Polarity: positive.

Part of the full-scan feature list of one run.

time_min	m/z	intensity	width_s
8.60	413.470	2.7e4	2
8.63	808.582	6.3e4	13
8.65	830.566	3.8e4	11
8.66	804.549	1.5e5	6
8.69	782.570	2.0e5	10
8.76	338.342	2.6e5	3
8.93	520.509	3.0e4	6
8.94	784.581	2.7e4	14
9.16	758.567	4.7e4	22
9.17	780.551	2.3e4	33
9.56	553.392	2.1e5	3
9.56	531.408	9.1e4	3
10.00	304.304	3.6e4	2
10.00	216.919	2.4e4	2
10.03	124.088	1.7e5	144
10.16	558.483	2.3e4	3
10.22	429.373	1.3e5	4
10.22	430.378	6.1e4	4
10.49	144.982	4.1e4	12
10.52	118.123	7.0e4	6
10.53	369.350	2.4e4	4
10.58	144.982	1.5e6	2
10.58	103.956	8.7e5	2
10.58	493.312	7.5e4	3
10.58	537.338	7.2e4	3
10.58	581.366	6.2e4	3
10.58	449.286	5.6e4	4
10.58	413.266	4.3e4	2
10.58	625.389	3.9e4	3
10.58	405.260	3.6e4	3
10.58	147.103	3.2e4	1
10.58	669.417	2.1e4	3
10.59	226.952	4.7e4	3
10.59	158.963	2.3e4	3
10.59	848.541	3.5e5	1
10.59	876.569	2.4e5	1
10.59	850.551	1.7e5	1
10.59	802.536	1.0e5	2
10.59	874.553	9.6e4	1
10.59	824.550	9.1e4	1
10.59	828.550	8.6e4	2
10.59	247.167	8.5e4	2
10.59	822.530	8.4e4	1
10.59	900.571	7.5e4	1
10.59	878.580	4.8e4	1
10.59	854.564	3.8e4	2
10.59	808.869	3.1e4	1
10.59	261.130	2.5e4	3
10.59	872.535	2.3e4	1
10.59	305.156	2.2e4	2
10.59	666.482	2.1e4	1
10.60	780.551	1.6e6	2
10.60	808.582	1.2e6	2
10.60	725.554	8.2e5	1
10.60	782.565	7.6e5	2
10.60	806.565	6.9e5	2
10.60	832.582	4.1e5	2
10.60	754.538	2.8e5	2
10.60	804.550	1.6e5	2
10.60	766.568	9.6e4	2
10.60	830.564	5.4e4	2
10.60	230.141	4.7e4	5
10.60	790.562	4.5e4	2
10.60	816.584	4.3e4	2
10.60	349.183	3.5e4	2
10.60	728.523	2.9e4	2
10.60	858.593	2.6e4	2
10.60	810.596	7.7e5	2
10.60	214.918	1.9e5	2
10.60	768.577	1.3e5	2
10.60	756.551	1.1e5	2
10.60	742.563	3.6e4	1
10.60	239.966	3.6e4	1
10.60	764.547	3.5e4	2
10.60	344.873	3.1e4	1
10.60	842.521	2.3e4	1
10.60	494.810	2.2e4	2
10.60	474.833	2.1e4	1
10.61	758.567	3.1e6	2
10.61	786.600	1.2e6	2
10.61	703.576	1.1e6	2
10.61	784.582	1.0e6	2
10.61	732.555	4.6e5	2
10.61	398.762	1.8e5	2
10.61	371.264	1.7e5	2
10.61	734.566	1.5e5	2
10.61	478.330	1.5e5	2
10.61	744.587	1.3e5	2
10.61	758.849	1.1e5	2
10.61	255.942	8.8e4	2
10.61	731.602	7.6e4	2
10.61	504.344	7.3e4	2
10.61	411.769	7.3e4	2
10.61	412.776	7.2e4	2
10.61	724.525	7.0e4	2
10.61	772.589	6.7e4	3
10.61	774.632	6.5e4	2
10.61	750.541	6.3e4	2
10.61	399.768	6.2e4	2
10.61	718.572	5.3e4	2
